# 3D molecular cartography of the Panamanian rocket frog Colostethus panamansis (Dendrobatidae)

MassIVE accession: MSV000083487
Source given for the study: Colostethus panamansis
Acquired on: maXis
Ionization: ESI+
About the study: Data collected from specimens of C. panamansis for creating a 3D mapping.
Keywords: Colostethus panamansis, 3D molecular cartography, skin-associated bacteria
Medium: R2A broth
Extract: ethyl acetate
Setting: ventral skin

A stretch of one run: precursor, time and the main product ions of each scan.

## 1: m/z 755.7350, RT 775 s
INTENSE, 20-100%: 402.384,403.392. MODERATE, 5-20%: 376.368,404.394. FAINT, 0-5%: 175.155,183.159,183.227,197.105,227.171,377.368,401.236,401.409,402.725,405.404,560.586.

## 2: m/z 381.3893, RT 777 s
INTENSE, 20-100%: 225.191,234.144,236.159,279.206,291.206,293.221,336.274,363.378. MODERATE, 5-20%: 95.097,109.112,112.087,123.128,126.108,135.132,166.108,178.111,237.251,251.150,263.172,264.219,292.204,301.163,337.273,338.269,340.406,345.360,364.383,379.327.

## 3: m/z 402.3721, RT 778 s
INTENSE, 20-100%: 109.115,118.080,133.003,153.109,158.046,166.109,175.949,180.132,183.124,191.113,191.963,222.151,237.132,251.149,270.146,274.044,275.167,275.194,287.128,322.283,355.246,369.327,382.157,399.337,400.354.

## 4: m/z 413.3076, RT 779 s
INTENSE, 20-100%: 119.030,137.120,181.106,223.119,237.133,237.164,238.102,285.143,301.185,322.236,355.329,366.171,367.279,368.317,376.374,395.251,410.363.

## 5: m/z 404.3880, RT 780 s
INTENSE, 20-100%: 402.386. MODERATE, 5-20%: 105.051,109.116,114.105,123.114,130.076,136.095,139.135,151.092,171.032,183.070,184.083,187.173,215.156,219.126,221.065,224.197,232.101,300.271,301.255,335.339,357.076,361.307,402.280.

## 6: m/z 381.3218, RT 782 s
INTENSE, 20-100%: 206.141,291.208,336.273. MODERATE, 5-20%: 107.098,109.116,111.091,112.090,126.105,157.152,158.081,175.062,178.111,178.140,180.126,193.112,194.106,209.112,225.058,225.188,234.138,250.181,265.188,279.213,292.215,293.217,342.130,352.303,379.318.

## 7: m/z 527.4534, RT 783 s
INTENSE, 20-100%: 271.203,301.247. MODERATE, 5-20%: 123.095,196.137,302.253,303.254,321.088. FAINT, 0-5%: 132.116,148.082,191.085,199.083,222.028,237.142,239.154,251.160,263.080,272.204,325.137,337.170,342.283,377.187,403.365,404.400,415.199,482.409,487.312,492.252,525.405.

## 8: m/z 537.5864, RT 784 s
INTENSE, 20-100%: 282.314,283.319,299.342. MODERATE, 5-20%: 176.092,281.330. FAINT, 0-5%: 119.141,122.970,133.004,151.130,176.139,204.080,206.148,221.073,229.060,245.102,245.142,284.322,300.351,323.235,332.101,335.199,352.227,378.215,461.327,462.339,463.353,475.293,535.450.

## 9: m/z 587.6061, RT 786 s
INTENSE, 20-100%: 301.247,302.254,527.470,528.471. MODERATE, 5-20%: 138.084,148.064,165.117,201.163,210.225,215.126,216.089,217.123,219.126,223.145,240.228,248.201,255.141,267.044,327.142,327.272,383.050,384.032,410.066,529.360,529.507,584.359,585.441,585.527.

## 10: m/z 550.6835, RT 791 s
INTENSE, 20-100%: 123.055,140.092,163.167,170.072,175.056,191.058,203.109,206.234,215.052,218.134,219.054,222.139,229.079,233.183,261.130,261.253,299.095,335.181,341.246,345.842,355.131,376.363,396.436,413.160,429.331,547.399,548.197,548.412.

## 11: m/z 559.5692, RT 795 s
INTENSE, 20-100%: 115.091,140.988,147.133,167.094,168.032,181.109,197.104,222.210,226.069,234.035,248.128,249.105,251.195,255.202,259.129,263.100,267.048,287.178,289.116,293.071,301.087,301.246,327.133,345.211,438.243,445.240,489.437,499.053.

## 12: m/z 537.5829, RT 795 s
INTENSE, 20-100%: 282.314,283.323,299.340. MODERATE, 5-20%: 103.138,136.920,156.956,157.000,173.091,225.176,232.069,235.110,251.158,254.279,259.153,263.230,276.176,281.332,281.898,284.185,284.323,305.229,351.263,372.274,381.313,413.859,419.234,459.317,496.275.

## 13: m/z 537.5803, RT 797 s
INTENSE, 20-100%: 281.331,282.315,283.319,299.344. MODERATE, 5-20%: 135.132,309.169,325.205,347.105,427.361. FAINT, 0-5%: 177.091,215.058,217.116,250.285,263.109,265.175,277.191,283.069,305.227,356.164,361.061,369.026,393.272,404.324,408.332,419.257,478.382,523.276,535.582.

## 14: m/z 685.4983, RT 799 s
INTENSE, 20-100%: 131.023,177.130,183.232,192.106,219.006,223.045,223.088,252.085,287.098,287.206,291.936,301.109,302.259,347.222,349.099,352.061,374.069,421.197,429.122,433.287,488.282,511.276,522.346,592.359,641.541,665.567,683.581,683.676.

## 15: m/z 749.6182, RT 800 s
INTENSE, 20-100%: 117.109,147.100,204.102,252.162,256.120,273.074,278.222,279.186,303.140,368.175,389.050,390.218,397.270,408.158,444.274,450.362,454.110,462.328,464.079,465.339,485.362,487.295,659.366,681.450,695.420,747.455,747.587,747.656.

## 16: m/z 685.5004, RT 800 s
INTENSE, 20-100%: 133.102,144.144,166.115,167.073,171.027,193.104,203.151,217.981,223.131,225.070,244.064,268.023,293.143,294.027,300.028,319.261,380.132,414.314,449.347,456.208,465.133,496.329,497.335,552.341,609.485,624.599,628.440,683.374.

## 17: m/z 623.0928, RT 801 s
INTENSE, 20-100%: 394.023,456.050,478.052,540.080,558.092. MODERATE, 5-20%: 188.027,205.006,271.016,285.986,286.969,290.963,308.986,309.998,331.978,336.988,347.192,352.011,353.998,354.985,412.048,414.030,470.397,476.053,479.042,541.088,561.472,585.392,621.386.

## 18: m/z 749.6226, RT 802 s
INTENSE, 20-100%: 100.062,121.116,161.149,176.161,183.081,197.154,245.149,255.271,263.047,301.325,303.014,306.146,311.676,329.160,337.199,341.268,348.983,369.192,377.239,537.342,544.267,587.566,616.224,661.456,729.666,747.155,747.446,747.656.

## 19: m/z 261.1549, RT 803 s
INTENSE, 20-100%: 96.059,128.045,144.098,165.130,172.122,182.096,218.154.

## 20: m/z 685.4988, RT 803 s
INTENSE, 20-100%: 125.147,137.073,139.125,167.158,199.097,207.057,221.059,266.175,273.199,283.307,359.071,401.376,422.089,439.267,496.336,497.342,552.403,553.411,559.580,608.487,609.483,622.129,665.564,682.351,682.579,683.360,683.398,683.707.

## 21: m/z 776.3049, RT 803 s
INTENSE, 20-100%: 223.094,285.050,297.121,299.102,355.116,356.115,357.110,359.077,371.150,429.143. MODERATE, 5-20%: 167.079,224.094,225.071,226.076,240.132,267.035,281.085,286.047,300.103,301.096,303.055,341.065,360.078,372.151,373.144,415.090,430.144,445.176.

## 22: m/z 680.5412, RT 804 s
INTENSE, 20-100%: 495.330,496.335,551.401,552.402,607.471,608.475,663.535,664.537. MODERATE, 5-20%: 383.200,439.266,497.332,553.418,609.479,665.538,677.501,677.540. FAINT, 0-5%: 141.107,173.179,307.149,308.228,329.201,440.265,481.315,490.158,554.410,632.273,661.510,677.401.

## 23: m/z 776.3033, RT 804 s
INTENSE, 20-100%: 223.091,285.048,299.101,355.116,356.116,357.114,359.075,371.148,429.143. MODERATE, 5-20%: 167.077,225.073,239.125,267.034,281.087,286.050,297.121,300.103,301.097,303.061,341.059,360.076,361.072,372.153,373.137,415.090,430.147,431.138,445.182.

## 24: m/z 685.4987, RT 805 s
INTENSE, 20-100%: 149.159,176.083,210.036,223.085,237.132,255.009,277.096,301.787,316.198,343.320,353.191,371.196,371.284,378.199,405.161,441.271,495.347,496.333,497.348,506.431,552.403,553.393,554.394,573.575,609.483,610.477,628.191,682.567.

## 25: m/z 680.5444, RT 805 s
INTENSE, 20-100%: 439.266,495.330,551.400,552.403,607.471,608.470,663.539,664.542. MODERATE, 5-20%: 383.193,440.260,496.332,553.410,609.470. FAINT, 0-5%: 157.110,175.157,184.090,193.110,349.210,495.424,497.347,503.310,549.380,552.350,592.336,607.408,677.190,677.500,678.538.

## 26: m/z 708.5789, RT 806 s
INTENSE, 20-100%: 495.330,496.331,551.397,552.405,607.468,663.536,664.550. MODERATE, 5-20%: 95.098,111.100,164.030,170.044,177.194,182.113,215.167,247.029,261.217,267.333,361.170,439.255,497.342,522.182,552.453,592.358,608.479,609.478,665.554,705.488,705.572.

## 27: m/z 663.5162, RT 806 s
INTENSE, 20-100%: 439.262,495.331,496.338,551.401,607.465. MODERATE, 5-20%: 97.074,118.157,137.106,139.090,151.116,238.118,248.163,249.102,273.180,276.150,281.035,317.107,335.055,383.187,384.193,440.259,550.189,552.405,553.398,553.453,608.475,619.375,660.612.

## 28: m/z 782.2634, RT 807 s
INTENSE, 20-100%: 225.068,225.088,285.052,299.102,300.101,301.101,355.115,356.115,357.112,358.113,360.071,361.077,362.078,371.147,373.144. MODERATE, 5-20%: 167.074,223.091,226.079,281.087,288.046,302.111,303.058,341.063,429.152,430.138,431.142,432.143,448.174.

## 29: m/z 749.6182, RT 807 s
INTENSE, 20-100%: 109.120,117.107,149.151,182.107,185.092,197.104,198.103,219.169,227.205,229.078,233.200,242.233,253.139,270.037,285.166,356.168,373.199,437.250,530.175,553.472,575.477,607.465,661.427,686.829,714.420,747.488,747.569,747.648.

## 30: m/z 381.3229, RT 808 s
INTENSE, 20-100%: 126.105,234.139,291.207,336.271. MODERATE, 5-20%: 123.102,149.158,155.114,157.156,168.126,170.112,180.130,182.142,206.132,206.161,217.121,225.161,228.049,236.161,261.192,263.174,292.215,295.203,301.161,306.247,321.275,337.275,338.244,379.152.

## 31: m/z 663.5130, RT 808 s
INTENSE, 20-100%: 439.259,495.332,496.335,551.403,552.400,607.470. MODERATE, 5-20%: 125.145,135.094,191.133,203.147,203.207,228.127,267.156,287.153,307.143,330.253,337.203,379.260,383.192,399.294,403.318,440.260,497.328,497.366,608.472,633.042,661.408,661.572.

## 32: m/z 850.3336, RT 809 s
INTENSE, 20-100%: 299.102,355.115,356.115,357.110,359.075,371.150,429.142. MODERATE, 5-20%: 121.116,167.079,182.811,184.121,223.091,224.096,225.070,239.125,281.088,285.049,300.116,303.065,341.063,360.073,372.146,373.144,427.248,430.145,431.135,445.177,740.555.

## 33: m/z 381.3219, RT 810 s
INTENSE, 20-100%: 112.090,126.107,236.155,263.167,279.209,291.205,336.269. MODERATE, 5-20%: 180.127,206.147,210.137,225.187,226.180,234.137,234.188,235.151,237.131,265.147,278.077,280.211,282.183,292.006,296.240,309.163,321.168,322.086,322.262,337.271,379.303.

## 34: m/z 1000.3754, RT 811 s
INTENSE, 20-100%: 299.099,355.114,356.114,357.111,359.074,360.077,371.150,429.143,445.178. MODERATE, 5-20%: 167.079,223.094,224.085,269.012,281.087,285.047,286.041,297.121,300.099,341.062,358.118,361.075,372.151,373.125,374.138,415.082,430.140,431.147,503.163.

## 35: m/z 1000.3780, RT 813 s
INTENSE, 20-100%: 223.091,299.103,355.116,356.117,359.068,371.147,429.148. MODERATE, 5-20%: 167.081,225.077,285.038,297.116,300.107,301.090,357.121,360.081,361.074,372.151,373.131,374.141,415.087,430.140,431.153,445.171,446.199,503.178,505.212. FAINT, 0-5%: 149.061,343.049.

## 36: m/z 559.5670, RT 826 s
INTENSE, 20-100%: 183.122,205.018,214.010,241.079,243.167,251.066,283.299,286.090,301.141,312.010,330.301,334.190,347.221,362.061,369.266,370.137,373.340,488.475,499.449,501.261,513.401,545.057,557.509,557.571.

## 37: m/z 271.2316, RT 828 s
INTENSE, 20-100%: 168.124,225.189,226.190. MODERATE, 5-20%: 126.106,140.122,167.136,207.176,227.171,230.179,231.156. FAINT, 0-5%: 97.077,97.089,108.092,111.098,135.131,141.101,151.131,162.082,167.085,171.096,173.120,181.140,183.142,196.165,205.070,212.163,259.149,269.224.

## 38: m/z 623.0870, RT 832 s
INTENSE, 20-100%: 456.042,476.045,478.053,540.074. MODERATE, 5-20%: 123.092,211.066,230.958,254.012,289.108,310.159,331.982,333.286,335.228,354.003,397.009,399.871,412.035,415.032,416.032,458.052,459.365,479.063,494.073,503.364,541.079,558.095,582.176,602.085.

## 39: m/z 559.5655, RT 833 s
INTENSE, 20-100%: 125.037,131.026,133.012,140.983,152.128,165.090,174.050,181.104,213.149,226.069,237.064,244.092,251.158,267.151,277.093,310.214,310.967,323.302,327.143,355.076,376.366,383.236,403.333,442.245,465.109,487.282,557.367,557.564.

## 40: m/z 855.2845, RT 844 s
INTENSE, 20-100%: 123.061,158.986,216.948,218.946,226.975,256.984,262.169,268.299,285.045,299.105,300.101,325.124,345.027,355.115,356.114,357.116,358.116,361.072,362.066,371.147,372.150,387.060,430.158,431.151,446.950,448.166,484.852,851.873.

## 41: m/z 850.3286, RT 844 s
INTENSE, 20-100%: 226.978,299.101,355.117,357.116,359.073,371.152,429.141. MODERATE, 5-20%: 100.133,158.984,223.091,224.097,251.069,281.081,285.054,297.122,298.118,300.099,303.068,341.057,355.062,356.117,360.071,372.156,373.145,420.936,431.144,445.180,575.112.

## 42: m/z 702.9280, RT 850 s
INTENSE, 20-100%: 226.982. MODERATE, 5-20%: 158.986,362.978,430.970. FAINT, 0-5%: 227.986,228.987,294.978,363.980.

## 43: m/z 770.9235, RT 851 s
INTENSE, 20-100%: 226.981. MODERATE, 5-20%: 158.986,362.975,430.971. FAINT, 0-5%: 206.083,227.986,294.979,363.978,498.957,566.969.

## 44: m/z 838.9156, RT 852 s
INTENSE, 20-100%: 226.982,362.975,430.971. MODERATE, 5-20%: 158.985,294.975,498.976,566.967. FAINT, 0-5%: 227.986,228.992,363.981,431.975,432.979,702.959.

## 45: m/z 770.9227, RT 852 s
INTENSE, 20-100%: 226.981. MODERATE, 5-20%: 158.986,294.978,362.974,430.971. FAINT, 0-5%: 227.986,363.975,498.971.

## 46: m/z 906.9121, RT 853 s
INTENSE, 20-100%: 226.982,362.974,430.971. MODERATE, 5-20%: 158.984,294.979,498.967,566.966,634.960,702.958. FAINT, 0-5%: 227.983,228.984,297.032,363.981,364.981,431.974,432.968,567.962,770.959,838.941.

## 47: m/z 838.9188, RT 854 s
INTENSE, 20-100%: 226.981,362.975,430.971. MODERATE, 5-20%: 158.985,294.978,498.966. FAINT, 0-5%: 156.031,174.969,200.981,227.985,228.987,363.978,364.977,431.984,432.969,446.949,566.962,702.949,774.603.

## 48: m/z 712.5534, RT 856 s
INTENSE, 20-100%: 120.981,164.028,510.320,549.562,571.546,575.580,669.538. MODERATE, 5-20%: 95.104,113.148,149.147,153.147,165.031,182.044,219.241,226.982,237.252,239.272,413.273,433.293,478.315,550.561,551.569,572.558,573.551,589.562,670.545. FAINT, 0-5%: 265.286,421.061.

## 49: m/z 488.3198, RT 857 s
INTENSE, 20-100%: 325.317,445.293,446.294. MODERATE, 5-20%: 195.027,265.019,326.318,365.317,427.283,444.403. FAINT, 0-5%: 109.112,158.982,162.065,164.028,164.955,177.014,201.150,210.124,233.140,253.191,270.136,295.134,428.287,441.275,445.413,446.410,447.296,459.849,471.313.

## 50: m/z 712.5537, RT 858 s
INTENSE, 20-100%: 120.982,164.029,237.253,549.563,550.565,571.545,572.552,575.579,669.529. MODERATE, 5-20%: 95.097,109.117,113.110,121.120,123.135,163.169,239.269,245.086,280.293,413.264,499.330,507.348,510.325,535.545,551.576,573.549,670.008,670.553,671.522.

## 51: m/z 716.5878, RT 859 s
INTENSE, 20-100%: 575.580,576.583. MODERATE, 5-20%: 164.028,237.252,265.284,311.291,577.597. FAINT, 0-5%: 121.079,121.116,123.133,135.134,219.237,224.037,247.273,266.292,280.296,282.305,339.331,340.341,483.387,550.489,550.567,578.577,606.068,623.386,671.571,692.887,713.568.
